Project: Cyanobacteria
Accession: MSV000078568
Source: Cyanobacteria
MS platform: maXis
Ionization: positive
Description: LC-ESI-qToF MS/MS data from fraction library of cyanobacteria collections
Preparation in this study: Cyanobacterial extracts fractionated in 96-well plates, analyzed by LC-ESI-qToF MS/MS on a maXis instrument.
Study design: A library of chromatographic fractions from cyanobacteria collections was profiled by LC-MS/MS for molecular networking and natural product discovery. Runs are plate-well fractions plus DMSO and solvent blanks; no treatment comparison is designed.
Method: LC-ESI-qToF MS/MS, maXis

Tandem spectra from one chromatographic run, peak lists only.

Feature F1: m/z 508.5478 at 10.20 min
506.5653 999
371.1616 760
158.9656 725
306.8975 646
270.3158 583
226.9533 566
470.3497 504
372.1224 469
288.9140 460
474.8008 460
381.6872 442
437.2536 442
309.0179 407
488.5878 407
443.0145 398
256.2983 389
303.1485 389
362.9253 389
503.9738 389
289.8042 380
314.2553 371
256.2627 363

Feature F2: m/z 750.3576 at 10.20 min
709.3809 999
710.3854 436
711.3842 399
712.3767 234
430.9147 87
693.3669 87
746.8352 81
747.8400 75
320.0456 72
226.9534 68
494.5621 68
306.9018 65
362.9346 63
732.6122 62
207.0999 61
288.9174 58
711.4977 58
137.1319 57
747.5190 57
336.9223 56
425.1307 56
554.5110 56

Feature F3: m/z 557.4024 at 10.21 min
553.8821 999
226.9523 811
554.8672 801
284.2955 749
465.5287 562
555.3781 551
554.3723 541
273.1868 489
285.2960 489
398.2570 489
524.3582 479
115.1121 458
270.9778 447
352.8969 437
514.2147 437
220.9400 416
355.3120 416
549.0096 406
488.3547 395
425.1290 385
289.9059 375
515.1402 364

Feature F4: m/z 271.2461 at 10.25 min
164.1474 999
253.1915 999
230.2520 977
103.0785 956
111.1144 956
253.0490 956
107.0873 912
139.1124 847
200.9660 847

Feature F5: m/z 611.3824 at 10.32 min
472.9030 999
601.4583 633
576.4262 613
608.7662 603
407.9600 583
332.3061 534
609.4537 524
124.0913 514
313.2782 504
588.8806 494
184.9514 485
608.9307 475
411.1252 445
561.5652 445
563.2876 445
582.4201 445
200.9517 435
477.1700 435
608.6364 435
487.3383 425
513.5189 425
123.0870 415

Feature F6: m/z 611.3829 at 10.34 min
511.3238 999
609.4456 986
609.3217 960
608.3937 881
336.9226 789
583.8795 763
608.7618 670
135.0032 657
233.9018 644
124.0892 618
367.2171 618
447.9126 618
173.1550 605
158.9678 578
337.9526 578
122.0956 565
200.9463 565
386.2760 565
600.4393 565
608.9335 565
242.9215 552
406.9723 552

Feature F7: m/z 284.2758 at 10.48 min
123.1206 999
157.0474 980
243.8853 923
253.2177 867
149.0718 848
158.9684 791
261.9165 773
266.2895 773
128.1048 754
266.7466 754
173.1241 698
213.9367 698
215.0704 698
282.0960 698
81.9960 678
200.9780 678
218.9308 678
188.0063 660
241.9005 660

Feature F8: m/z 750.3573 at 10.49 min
709.3785 999
711.3765 572
710.3782 432
712.3831 338
746.8481 178
494.5811 144
747.8447 141
712.3219 123
747.5632 102
242.9291 96
747.6193 96
245.0769 84
713.3472 84
710.4908 83
158.9659 76
362.9335 71
666.8004 71
243.2859 70
377.3386 70
420.2061 68
544.7620 68
708.3391 68

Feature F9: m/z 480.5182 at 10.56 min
441.3038 999
240.2718 758
242.3012 614
412.3253 578
152.9841 566
162.1424 554
258.2801 542
332.1364 530
256.3002 482
450.2306 482
475.3473 482
242.2747 469
344.2077 457
371.3321 445
411.1100 445
464.5246 445
262.8862 433
467.3810 421

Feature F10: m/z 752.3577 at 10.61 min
709.3791 999
711.3807 432
710.3818 347
226.9509 336
712.3779 265
362.9305 137
430.9142 131
693.3403 120
749.5004 118
456.8542 98
621.2029 98
479.0335 94
528.2390 94
271.0926 92
431.9109 90
474.9310 90
510.2473 90
707.5121 86
307.1703 84
578.5381 84
682.4645 84
747.7107 82

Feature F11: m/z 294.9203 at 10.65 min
226.9516 999
158.9662 510
161.1304 93
293.2509 84
110.1372 80
156.9623 76
160.1365 76
190.9752 76
90.9734 74
293.1099 72
159.9681 68
227.9543 46

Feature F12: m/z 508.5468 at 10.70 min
506.5733 999
372.1606 669
289.0119 500
490.5556 500
190.9009 490
449.7787 481
305.1924 471
158.9655 462
493.5482 462
284.2921 452
469.3229 443
163.1447 424
375.0221 424
487.6907 424
414.7935 415
506.3842 415
226.9527 405
420.9723 405
438.2359 405
494.6585 396
505.6009 396
505.2833 386

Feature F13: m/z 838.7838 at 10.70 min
226.9508 999
498.9002 339
566.8903 254
430.9116 246
770.8502 237
362.9224 231
634.8787 164
158.9631 149
227.9553 124
421.8383 122
583.2494 117
113.8389 109
494.5674 109
228.9678 107
249.0108 105
618.5173 102
702.8636 100
703.8665 100
146.1174 96
158.9855 96
294.9427 96
465.0521 94

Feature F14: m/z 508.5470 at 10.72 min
226.9515 999
371.1619 560
439.1368 500
441.2972 469
506.5219 462
238.9105 424
210.1205 416
348.7897 409
440.0418 409
438.1571 386
500.3443 379
424.4460 371
492.5501 348
506.5648 348
435.9025 341
438.0488 341
456.8500 341
489.8071 333
308.8885 326
428.3494 326
440.1530 326
286.3089 318

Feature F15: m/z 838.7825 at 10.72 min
226.9508 999
566.8874 329
430.9139 197
362.9271 158
702.8575 144
770.8460 116
583.2549 97
175.0378 82
225.9400 75
294.9395 75
498.9062 71
493.3630 70
617.5071 70
158.9678 66
634.8752 65
480.5634 63
584.2513 62
336.9297 61
507.1864 61
700.6639 59
228.9620 58
500.9365 58

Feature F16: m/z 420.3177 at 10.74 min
216.9245 999
226.9505 868
226.9854 781
122.0577 753
271.8208 738
361.3431 709
406.7810 695
209.0549 680
218.9202 651
300.8288 637
354.8965 623
360.3270 623
114.0899 608
158.9634 564
165.0467 564
227.9608 564
254.0290 564
357.1756 564
418.4052 564
284.8097 535
336.9303 507
418.2627 507

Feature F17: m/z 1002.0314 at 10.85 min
522.5978 999
523.5995 433
226.9503 285
494.5688 230
524.6020 216
389.8597 121
477.8368 117
728.8153 117
320.8616 112
999.6360 109
495.5646 107
456.8398 93
218.9276 91
595.5213 86
362.9214 83
495.3675 83
420.8830 81
424.8358 81
540.5434 81
315.0144 79
350.0508 79
466.5345 79

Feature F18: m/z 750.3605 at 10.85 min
709.3821 999
711.3817 568
710.3896 356
447.9029 231
712.3815 208
746.8492 200
226.9537 170
456.8259 158
184.8924 142
747.8434 136
748.5319 129
494.5616 125
748.8523 125
243.2050 113
443.3165 103
294.9387 97
243.2515 95
717.4180 95
158.9646 93
695.5015 91
747.9091 89
47.0218 87

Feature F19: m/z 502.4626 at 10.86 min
500.5157 999
184.8884 494
227.9546 467
320.8648 337
226.9511 277
232.9838 277
500.4406 244
413.2671 239
437.1909 239
367.2823 233
371.1573 223
395.3790 217
500.5887 217
252.8751 212
160.9662 206
253.8889 206
444.0326 206
228.9828 201
388.8518 201
404.9040 201
456.8427 201
499.2762 201

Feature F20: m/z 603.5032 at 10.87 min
226.9495 999
158.9656 668
430.9091 558
502.4914 425
599.8644 409
279.1653 401
559.5545 393
400.9098 370
251.1978 362
362.9213 362
223.2024 354
363.9493 354
505.1714 354
519.5889 354
107.0702 322
306.8423 322
562.4294 315
533.3497 307
566.8931 307
365.3096 299
520.5737 299
566.1779 299

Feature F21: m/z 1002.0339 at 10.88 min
522.5955 999
523.6014 459
226.9553 275
158.9624 133
362.9276 132
320.8812 126
866.5000 103
430.9156 101
901.1909 93
494.5648 91
999.6472 88
889.5269 85
495.5617 82
395.0981 72
273.0288 71
524.6133 70
770.8571 70
252.8784 65
960.3058 65
216.9357 64
711.2797 62
780.7464 62

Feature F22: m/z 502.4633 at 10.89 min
500.5127 999
226.9503 578
184.8880 537
388.8579 420
277.1443 358
158.9657 344
90.9772 331
499.2896 331
107.0867 324
227.9622 324
303.1622 317
450.3275 317
376.2832 310
320.8683 303
499.7833 303
321.8648 296
294.9280 282
209.0257 276
246.0992 276
369.0539 262
247.9475 255
430.4479 255

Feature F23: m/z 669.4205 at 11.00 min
226.9522 999
430.9160 431
362.9294 389
667.4873 235
431.9210 221
311.2919 216
158.9628 187
498.9043 184
530.8428 182
603.5423 182
636.4324 173
634.8731 167
666.9924 165
283.2677 159
566.8968 159
185.1308 153
615.6615 153
509.3449 150
364.9324 145
401.9513 145
173.1505 142
596.5613 142

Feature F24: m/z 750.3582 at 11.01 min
709.3831 999
710.3833 613
711.3781 448
226.9526 247
746.8446 247
747.8589 165
430.9142 143
158.9633 140
747.5276 140
268.8240 105
713.3832 105
494.5694 103
320.8618 94
490.7770 92
192.1350 91
709.4780 87
437.8245 85
546.6725 85
469.2635 83
649.4294 83
693.3589 83
269.1307 82

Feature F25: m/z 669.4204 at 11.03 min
430.9115 999
226.9521 525
362.9217 437
666.9903 249
667.4887 212
498.8938 202
158.9640 181
294.9361 150
557.5234 148
136.1132 142
658.9741 140
530.8503 137
661.8400 135
665.6130 135
665.9481 135
582.9001 132
626.8796 132
367.2445 127
581.6853 127
589.4081 119
611.2104 119
186.9925 116

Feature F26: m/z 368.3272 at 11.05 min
282.3157 999
326.3405 503
283.3190 295
327.3426 216
184.8876 164
309.3325 126
312.3236 106
298.3072 103
203.0393 85
228.9529 82
249.0140 74
164.0712 72
352.3539 72
361.4181 70
364.9865 70
153.0580 69
232.0130 69
350.3484 69
284.3224 67
302.1584 65
301.1769 62
365.2793 61

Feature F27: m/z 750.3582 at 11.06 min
709.3786 999
711.3763 388
710.3777 315
158.9637 257
712.3761 182
747.8476 159
226.9502 140
746.8466 131
227.9603 124
430.9110 115
494.5717 112
695.3615 108
748.5626 101
320.8595 100
467.5229 91
361.8683 87
618.9086 87
634.4404 87
362.9341 86
587.8056 82
647.4420 82
747.5740 80

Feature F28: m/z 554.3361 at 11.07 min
497.2789 999
498.2836 351
441.2133 263
551.6249 150
226.9525 70
552.5626 64
499.2751 58
551.0582 49
254.2787 45
496.2310 44
524.8594 44
552.3997 44
375.7470 44
551.3329 43
483.5208 39
551.6890 39
137.0107 38
190.2307 36
362.9199 36
411.8325 36
480.5021 36
509.5416 36

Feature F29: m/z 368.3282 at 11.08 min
282.3151 999
326.3429 685
308.3310 307
283.3238 176
301.1794 157
295.1201 143
286.9528 126
319.2884 121
355.3577 121
225.1514 116
308.3717 112
325.8534 105
327.3456 102
252.8793 100
66.0253 97
184.8841 97
312.3250 97
346.2677 95
328.3567 93
281.3078 86
284.3195 86
133.0846 83

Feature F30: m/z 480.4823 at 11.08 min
228.2319 999
256.2625 915
226.9524 753
243.9412 615
249.0710 377
284.3047 369
478.4980 361
419.3010 346
433.8988 338
312.3293 330
311.1313 323
478.2898 315
172.1672 307
214.2133 307
310.9383 292
359.4015 292
256.2985 284
414.2192 284
477.5024 284
343.1349 277
383.4081 277
238.2532 269

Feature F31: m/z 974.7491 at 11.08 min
494.5656 999
495.5654 530
430.9132 316
496.5794 253
226.9521 240
838.8287 201
362.9254 186
971.6615 133
566.8990 131
294.9406 105
432.9212 97
760.8111 92
146.8668 78
498.8979 78
702.8679 78
480.5094 77
565.2847 75
442.4584 70
660.8073 67
379.9173 66
802.8310 65
839.8545 63

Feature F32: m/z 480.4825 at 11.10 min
256.2661 999
228.2320 715
298.3181 464
478.2725 448
351.6913 425
466.3071 417
98.1079 385
251.1985 377
439.1623 377
175.9581 370
284.3029 370
229.2425 362
173.1739 346
442.3037 330
371.1652 315
478.3465 315
354.3719 307
478.5081 299
478.3769 291
441.2976 283
257.2643 267
478.5472 267

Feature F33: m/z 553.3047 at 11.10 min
497.2800 999
498.2821 260
550.6284 128
441.2210 94
550.9053 93
550.6082 91
551.6299 91
497.4385 84
507.5888 84
506.7438 80
200.9470 78
214.1114 76
255.2833 75
550.7232 73
208.8421 71
285.3036 71
497.1811 71
510.5539 71
482.5292 70
499.2896 70
500.2829 70
362.9336 68

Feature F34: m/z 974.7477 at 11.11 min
494.5661 999
495.5722 571
226.9531 456
362.9262 350
838.8371 316
498.8951 254
430.9152 246
522.5928 176
840.4980 166
480.5454 138
496.5761 132
704.8747 126
906.8172 120
840.8409 114
972.6895 112
770.8476 104
774.2789 104
702.8574 102
839.4902 100
363.9313 98
970.7139 96
566.7951 94

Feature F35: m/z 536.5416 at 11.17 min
284.2929 999
284.3295 628
200.9509 474
285.3040 457
533.3383 434
533.5534 394
226.9485 342
533.4610 325
494.5310 314
486.9668 291
496.5376 291
254.2896 285
324.2389 280
184.8871 268
479.2648 268
503.3180 268
158.9683 257
286.2991 251
301.2119 251
368.3821 245
243.2423 234
256.1487 234

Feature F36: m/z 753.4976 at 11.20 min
497.3080 999
709.3767 874
711.3756 844
712.3827 615
710.3846 582
693.3388 237
447.9032 232
226.9499 210
566.8820 204
498.3116 177
751.5432 177
208.2099 157
362.9279 154
584.8338 154
492.5199 143
388.8627 141
469.2806 141
751.5062 141
244.9118 138
750.6692 135
751.4701 135
717.7278 130

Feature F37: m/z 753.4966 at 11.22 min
497.3076 999
709.3784 849
710.3835 459
711.3793 417
712.3735 289
226.9514 228
498.3108 219
313.2741 158
362.9208 118
751.5179 105
498.8909 102
499.3024 102
475.3305 100
693.3444 99
476.2941 93
713.3784 91
669.4678 90
714.3804 87
750.5112 87
183.0572 80
243.0865 80
497.2384 80

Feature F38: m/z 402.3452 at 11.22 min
150.0903 999
191.1212 352
311.3031 285
340.3561 251
132.0805 246
266.9934 246
151.0926 234
386.3420 234
131.1222 223
133.0914 212
336.8314 201
359.1373 201
400.2574 201
400.3233 134

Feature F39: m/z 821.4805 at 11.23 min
753.5468 999
754.5486 319
226.9527 277
227.9546 129
524.8282 123
497.3092 118
755.5425 98
775.5412 98
313.2799 96
362.9137 96
420.3486 91
645.3838 87
90.9765 83
232.8992 83
787.5402 83
157.1246 82
549.5373 82
567.4485 82
591.5125 82
755.1898 82
206.1048 80
294.9388 80

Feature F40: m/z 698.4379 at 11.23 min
226.9522 999
430.9177 621
566.8872 402
362.9297 270
294.9385 165
158.9624 156
696.6657 143
311.2953 132
593.1299 119
602.9498 112
695.4653 112
532.0280 110
288.9380 105
297.2843 105
205.1318 103
90.9774 99
136.1110 99
279.1425 99
327.1404 97
672.7738 92
492.8774 90
591.3866 90

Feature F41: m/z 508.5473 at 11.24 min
506.5617 999
439.1537 684
226.9503 623
371.1602 583
284.2888 395
504.8065 369
505.3237 362
352.8463 349
422.7053 349
472.9815 349
275.8143 342
475.4427 342
134.0594 335
238.9074 335
269.3066 328
135.0543 322
256.3012 315
350.3484 315
492.4792 308
306.9017 302
394.0588 302
434.2421 302

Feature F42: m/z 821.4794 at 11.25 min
753.5461 999
754.5469 464
755.5483 265
497.3042 213
536.5668 149
756.5574 131
263.1283 113
226.9532 103
498.3134 95
158.9605 91
775.5292 88
430.9122 83
475.3256 79
758.8954 79
515.9172 76
817.9026 76
376.1907 73
446.3504 73
776.5229 73
547.2952 71
252.8754 70
283.0588 70

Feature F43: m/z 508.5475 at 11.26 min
226.9498 999
506.5616 780
506.5248 604
371.1567 529
441.2891 495
256.2962 453
461.8737 436
379.2187 428
226.2511 403
250.1300 378
301.8956 378
284.3324 369
492.5808 369
484.6898 361
465.3613 352
254.2823 344
439.1405 344
259.0770 336
372.1649 336
506.3384 336
216.9153 327
282.3094 327

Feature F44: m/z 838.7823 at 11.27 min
226.9512 999
566.8891 394
702.8671 341
634.8782 203
158.9620 150
583.2477 149
770.8641 147
430.9103 117
362.9316 113
753.5516 110
336.9296 103
213.9159 92
698.9687 92
801.7416 92
550.6146 90
568.9685 90
295.9781 88
313.0958 78
430.9560 78
437.1953 78
655.4818 76
701.4540 76

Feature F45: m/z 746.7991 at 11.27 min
709.3812 999
710.3815 598
226.9552 349
711.3713 331
551.5025 219
472.8981 187
430.9064 180
313.2772 146
708.3695 132
693.3522 130
744.8264 130
709.1005 125
608.8904 119
132.9876 114
495.5663 114
362.3531 112
211.0965 110
444.4480 107
513.4344 107
242.9565 103
336.8529 103
270.9798 100

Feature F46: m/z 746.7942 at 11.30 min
709.3771 999
710.3819 209
744.8242 209
711.3842 195
226.9483 140
430.9235 100
207.1058 90
385.1906 90
633.4322 90
200.9530 84
314.2945 84
523.3113 77
362.8954 72
158.9632 71
693.3539 71
575.3968 69
272.2637 68
362.9340 68
234.1703 64
265.1790 64
363.2063 64
742.6814 64

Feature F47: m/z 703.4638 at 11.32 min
226.9511 999
430.9150 465
591.3858 406
158.9632 315
362.9311 235
592.3828 173
699.9916 160
431.9257 148
498.9099 145
700.4949 122
535.3377 113
593.3981 112
700.7365 99
500.9013 96
253.0688 94
698.9847 94
699.4852 92
533.4471 91
700.4847 91
142.9409 89
268.9870 87
421.2956 87

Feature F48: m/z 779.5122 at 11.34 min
497.3078 999
523.3232 739
524.3264 307
498.3126 262
313.2734 132
339.2939 117
475.3269 106
239.2383 94
522.5984 80
243.0841 78
698.4957 69
525.3140 68
185.0445 67
226.9497 66
476.3198 66
367.2865 61
395.2805 61
777.5779 60
522.6152 58
513.2769 56
317.2574 55
499.3206 55

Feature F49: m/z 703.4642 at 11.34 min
226.9525 999
430.9177 799
591.3840 791
362.9259 394
699.9872 356
158.9638 291
592.3851 291
479.2621 247
699.4813 245
498.9007 239
593.3806 175
480.2567 163
700.4824 163
571.6936 117
147.1175 115
228.9620 115
467.4328 113
136.0552 107
494.5630 107
229.1096 103
633.4032 103
137.0667 101

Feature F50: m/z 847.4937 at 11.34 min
779.5629 999
780.5666 568
845.6081 335
781.5669 194
279.0849 171
497.3055 112
673.4673 82
733.4797 75
782.5665 72
261.0731 59
844.0997 51
297.0946 50
523.3244 50
779.6501 49
786.5961 49
785.5848 47
447.8926 45
843.5786 45
845.0987 43
843.7068 42
205.0821 39
181.0863 38

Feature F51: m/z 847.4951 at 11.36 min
779.5639 999
780.5667 513
845.6075 252
781.5673 243
279.0850 139
801.5383 97
785.5869 79
226.9513 75
523.3271 74
802.5557 70
786.5879 65
498.3083 64
251.0886 58
497.3050 58
475.3226 54
845.6879 50
782.5635 45
844.0743 43
175.0775 43
418.3434 42
280.0952 40
780.6794 40

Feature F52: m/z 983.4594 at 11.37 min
779.5624 999
780.5674 682
937.5128 190
226.9570 171
259.0824 163
781.5723 150
847.5458 141
495.5691 126
158.9581 124
307.1459 124
480.5590 122
563.3253 118
801.5462 105
741.3094 98
107.9658 94
281.0572 94
371.1655 94
519.2861 92
584.6694 92
684.8006 92
562.9917 90
805.0020 90

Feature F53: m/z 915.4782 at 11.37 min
779.5621 999
780.5660 381
226.9515 153
781.5711 153
497.3100 147
857.6037 109
523.3230 104
494.5651 85
522.5970 72
524.3219 67
782.5630 66
911.6537 63
339.2887 62
315.0800 60
443.9240 60
305.1753 59
520.5833 55
690.5091 55
439.1573 54
677.9703 54
407.1738 51
382.4108 49

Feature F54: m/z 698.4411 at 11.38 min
226.9509 999
362.9269 702
430.9155 689
566.8871 664
158.9668 332
498.9001 329
591.3809 300
695.9916 297
634.8781 227
696.6603 217
696.5879 191
431.9192 185
664.4174 179
552.3842 169
695.3090 169
185.1332 163
696.4002 156
247.9696 153
523.9028 153
325.1780 150
333.2798 150
387.3607 150

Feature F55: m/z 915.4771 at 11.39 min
779.5649 999
780.5684 352
781.5693 238
497.3093 217
523.3278 127
782.5692 83
226.9553 81
351.1144 59
911.5816 53
363.3387 52
579.3456 51
430.9292 50
200.8395 49
494.5571 49
530.4269 49
846.6274 49
245.0828 48
449.2939 46
745.4489 46
246.1337 45
287.0979 45
354.8922 45

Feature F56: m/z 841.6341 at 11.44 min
226.9517 999
779.5662 344
430.9181 300
158.9650 193
839.6761 175
702.8770 167
634.8781 159
297.0905 153
251.0896 148
362.9248 138
566.8865 133
839.5018 125
279.0854 112
586.4523 110
785.5823 93
227.9629 91
523.6338 91
226.8471 88
358.1042 84
567.9092 78
215.0699 76
491.9229 75

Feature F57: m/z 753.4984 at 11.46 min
709.3781 999
711.3738 906
712.3778 751
710.3847 696
158.9655 202
497.3121 196
713.3812 194
362.9235 179
685.4511 170
430.9089 164
226.9513 160
498.3083 149
751.6110 122
444.3136 120
261.1372 105
523.6519 105
217.1263 103
408.2985 103
496.5677 101
498.3918 101
695.3347 101
709.6356 101

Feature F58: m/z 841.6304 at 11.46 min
226.9506 999
430.9142 461
362.9247 384
279.0890 298
291.1920 240
702.8595 232
839.6586 217
770.8493 213
297.0950 206
779.5651 184
294.9359 181
566.8903 181
585.4479 181
634.8825 177
158.9631 131
171.0511 125
498.8969 125
673.4672 119
497.2997 110
785.5776 110
711.0907 108
573.4691 106

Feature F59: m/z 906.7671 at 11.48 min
226.9533 999
362.9265 455
770.8496 423
634.8803 392
158.9618 306
498.9008 227
702.8578 187
903.7571 187
838.8492 156
430.9145 134
839.5090 134
607.2612 128
904.5681 99
566.8859 97
903.5636 97
168.9577 93
496.9101 92
273.1707 90
753.5884 88
839.6946 88
657.9048 86
292.9635 84

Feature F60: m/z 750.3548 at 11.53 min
709.3809 999
711.3823 563
710.3813 561
712.3793 253
746.8333 208
226.9514 168
713.3829 136
747.5363 136
495.5753 110
747.8550 95
748.8247 88
466.5011 83
362.9328 74
694.3398 73
158.9571 68
730.7014 68
497.3146 65
693.3636 64
712.4958 64
533.3683 59
669.4635 59
637.3603 58

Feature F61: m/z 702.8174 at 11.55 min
430.9151 999
226.9520 649
362.9276 425
698.9849 396
158.9631 332
498.8958 294
699.4885 270
566.8908 258
591.3806 250
634.8747 124
699.9906 105
227.9559 96
698.4794 85
499.9064 84
376.3222 72
614.3779 71
222.1871 68
315.8166 68
431.9182 68
273.1902 65
571.6720 65
700.5656 65

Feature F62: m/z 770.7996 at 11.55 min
226.9505 999
430.9137 535
498.8972 483
634.8737 400
362.9281 354
566.8897 345
158.9635 282
702.8682 131
499.9004 125
294.9352 112
291.2764 108
280.2406 99
90.9773 97
227.9593 97
132.9906 95
362.3988 95
277.1446 93
278.2023 85
636.9439 85
494.5617 82
636.8727 82
676.4016 82

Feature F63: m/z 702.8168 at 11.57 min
430.9159 999
226.9514 865
158.9642 508
498.9072 365
362.9263 302
698.9898 281
699.4939 274
566.8897 255
294.9360 138
698.4680 134
634.8707 131
700.0118 113
431.9175 87
477.0457 84
636.8885 79
701.0213 78
199.0951 75
282.0458 75
380.9068 75
499.9022 74
244.9646 72
396.1121 72
